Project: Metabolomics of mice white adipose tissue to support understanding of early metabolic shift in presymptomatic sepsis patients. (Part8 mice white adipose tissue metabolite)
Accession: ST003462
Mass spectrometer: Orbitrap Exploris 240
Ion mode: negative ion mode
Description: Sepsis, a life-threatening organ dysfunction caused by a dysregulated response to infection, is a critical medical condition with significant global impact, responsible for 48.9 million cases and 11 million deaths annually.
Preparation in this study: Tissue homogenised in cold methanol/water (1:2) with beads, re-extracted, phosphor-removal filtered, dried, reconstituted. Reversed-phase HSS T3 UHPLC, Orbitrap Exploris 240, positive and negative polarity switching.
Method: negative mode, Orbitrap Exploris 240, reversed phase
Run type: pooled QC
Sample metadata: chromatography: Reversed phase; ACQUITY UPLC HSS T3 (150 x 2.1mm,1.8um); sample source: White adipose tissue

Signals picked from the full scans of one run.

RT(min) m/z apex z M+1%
8.91 477.778 3.8e4 - -
8.91 143.932 3.6e4 - -
8.91 159.009 3.2e4 - -
8.93 223.901 9.8e4 - -
8.93 175.962 4.2e4 - -
8.93 489.826 3.5e4 - -
8.93 171.886 3.3e4 - -
8.93 306.908 3.3e4 - -
8.93 184.890 3.2e4 - -
8.94 503.067 9.2e4 - -
8.94 172.909 4.7e4 - -
8.94 452.923 3.8e4 - -
8.94 538.801 3.7e4 - -
8.94 690.751 3.7e4 - -
8.94 576.863 3.3e4 - -
8.95 530.024 1.7e5 1 38
8.95 600.007 1.2e5 1 45
8.95 511.963 1.1e5 - -
8.95 518.041 8.7e4 - -
8.95 519.996 8.4e4 - -
8.95 576.027 4.9e4 - -
8.95 104.929 3.9e4 - -
8.95 165.844 3.6e4 - -
8.96 410.812 3.8e4 - -
8.96 121.923 3.4e4 - -
8.96 678.796 3.4e4 - -
8.97 525.086 1.0e5 - -
8.97 102.934 7.1e4 - -
8.97 190.934 6.6e4 - -
8.97 238.858 4.2e4 - -
8.97 271.874 3.3e4 - -
8.98 447.144 1.2e5 - -
8.98 457.099 1.1e5 1 31
8.98 396.146 1.1e5 - -
8.98 593.074 7.0e4 - -
8.98 515.131 5.4e4 - -
8.98 270.971 4.5e4 - -
8.98 256.921 4.2e4 - -
8.98 126.874 4.0e4 - -
8.98 384.874 3.9e4 - -
8.98 603.030 3.9e4 - -
8.98 187.889 3.5e4 - -
8.99 661.063 7.8e4 - -
8.99 260.917 4.5e4 - -
8.99 324.908 3.4e4 - -
8.99 394.818 3.2e4 - -
9.00 219.951 8.5e4 - -
9.00 766.696 3.4e4 - -
9.00 398.887 3.2e4 - -
9.01 160.977 4.6e4 - -
9.02 302.912 5.1e4 - -
9.02 222.901 4.9e4 - -
9.02 178.904 3.5e4 - -
9.03 214.926 3.8e4 - -
9.05 293.179 5.0e4 - -
9.05 452.923 3.9e4 - -
9.05 100.953 3.6e4 - -
9.05 624.707 3.3e4 - -
9.06 410.097 6.3e4 - -
9.06 325.906 3.8e4 - -
9.06 518.831 3.5e4 - -
9.06 176.949 3.4e4 - -
9.07 418.130 1.4e5 - -
9.07 398.072 9.6e4 - -
9.07 102.933 6.6e4 - -
9.07 400.069 6.5e4 - -
9.07 155.897 5.5e4 - -
9.07 174.926 4.0e4 - -
9.07 117.000 3.5e4 - -
9.08 128.878 1.6e5 - -
9.08 482.138 1.3e5 - -
9.08 489.175 7.5e4 - -
9.08 421.188 5.5e4 - -
9.08 438.178 5.5e4 - -
9.08 480.140 4.6e4 - -
9.09 738.022 8.3e4 - -
9.09 550.125 7.1e4 - -
9.09 383.220 6.9e4 - -
9.09 434.137 5.7e4 - -
9.09 476.103 5.4e4 - -
9.09 444.165 5.3e4 - -
9.09 593.099 4.7e4 - -
9.09 294.880 4.3e4 - -
9.09 417.208 4.1e4 - -
9.09 221.843 3.4e4 - -
9.10 514.148 1.1e5 - -
9.10 121.905 7.6e4 - -
9.10 510.083 6.4e4 - -
9.10 508.086 5.6e4 - -
9.10 498.105 4.9e4 - -
9.10 490.169 4.6e4 - -
9.10 174.951 4.4e4 - -
9.10 508.135 3.8e4 - -
9.10 397.138 3.1e4 - -
9.11 127.942 5.7e4 - -
9.11 259.872 3.6e4 - -
9.12 102.933 7.7e4 - -
9.12 455.188 5.2e4 - -
9.12 624.754 4.7e4 - -
9.12 530.792 3.8e4 - -
9.13 617.768 3.5e4 - -
9.13 407.879 3.3e4 - -
9.14 542.249 1.6e5 1 33
9.14 522.192 8.5e4 - -
9.14 384.935 5.4e4 - -
9.16 223.901 1.1e5 - -
9.16 390.872 4.5e4 - -
9.16 426.829 3.9e4 - -
9.16 204.974 3.4e4 - -
9.17 669.749 4.4e4 - -
9.17 519.778 3.9e4 - -
9.17 598.854 3.9e4 - -
9.17 182.902 3.8e4 - -
9.17 766.695 3.5e4 - -
9.17 539.825 3.2e4 - -
9.18 200.859 4.4e4 - -
9.18 293.179 4.3e4 - -
9.18 573.789 3.9e4 - -
9.18 274.960 3.8e4 - -
9.18 690.750 3.8e4 - -
9.18 187.098 3.6e4 - -
9.18 594.838 3.2e4 - -
9.19 557.202 9.0e4 - -
9.19 406.122 4.9e4 - -
9.19 541.824 4.8e4 - -
9.19 269.877 4.4e4 - -
9.19 348.839 4.0e4 - -
9.19 507.876 3.9e4 - -
9.19 156.895 3.9e4 - -
9.19 271.874 3.8e4 - -
9.19 344.864 3.6e4 - -
9.19 223.951 3.6e4 - -
9.20 489.215 1.7e5 - -
9.20 506.205 1.3e5 - -
9.20 567.157 7.0e4 - -
9.20 703.132 4.4e4 - -
9.20 214.880 4.1e4 - -
9.20 75.009 3.2e4 - -
9.21 133.907 1.5e5 - -
9.21 556.817 4.6e4 - -
9.21 175.961 4.6e4 - -
9.21 416.150 4.5e4 - -
9.21 178.904 4.3e4 - -
9.21 463.890 3.9e4 - -
9.21 756.740 3.7e4 - -
9.21 790.695 3.5e4 - -
9.21 256.921 3.4e4 - -
9.21 251.938 3.3e4 - -
9.21 477.778 3.2e4 - -
9.22 219.951 8.8e4 - -
9.22 271.228 3.9e4 - -
9.22 87.925 3.7e4 - -
9.22 121.923 3.4e4 - -
9.23 793.690 4.0e4 - -
9.23 556.720 3.8e4 - -
9.24 321.872 3.6e4 - -
9.24 126.874 3.2e4 - -
9.25 417.849 3.4e4 - -
9.25 500.104 3.3e4 - -
9.26 421.079 1.7e5 1 22
9.26 520.162 9.2e4 - -
9.26 436.046 6.6e4 - -
9.26 431.107 6.5e4 - -
9.26 402.066 6.2e4 - -
9.26 447.093 5.2e4 - -
9.26 302.874 4.1e4 - -
9.26 468.816 4.0e4 - -
9.26 186.934 3.7e4 - -
9.28 709.991 1.6e5 1 36
9.28 480.103 1.4e5 - -
9.28 373.204 1.4e5 - -
9.28 699.962 1.1e5 - -
9.28 418.130 9.8e4 - -
9.28 510.133 8.9e4 - -
9.28 102.934 7.8e4 - -
9.28 434.049 6.0e4 - -
9.28 564.061 5.3e4 - -
9.28 701.960 5.3e4 - -
9.28 461.178 5.2e4 - -
9.28 343.893 3.4e4 - -
9.30 297.925 4.7e4 - -
9.30 327.906 4.3e4 - -
9.30 231.871 3.9e4 - -
9.31 250.145 8.6e4 - -
9.31 496.790 4.2e4 - -
9.31 141.868 3.3e4 - -
9.32 371.291 6.4e4 - -
9.32 172.894 5.3e4 - -
9.32 250.884 4.8e4 - -
9.32 248.922 3.8e4 - -
9.32 165.844 3.6e4 - -
9.33 288.936 3.7e4 - -
9.33 274.960 3.5e4 - -
9.34 544.819 4.9e4 - -
9.37 256.868 4.7e4 - -
9.37 404.955 3.5e4 - -
9.37 233.890 3.4e4 - -
9.37 276.896 3.3e4 - -
9.38 102.934 8.4e4 - -
9.38 390.873 4.0e4 - -
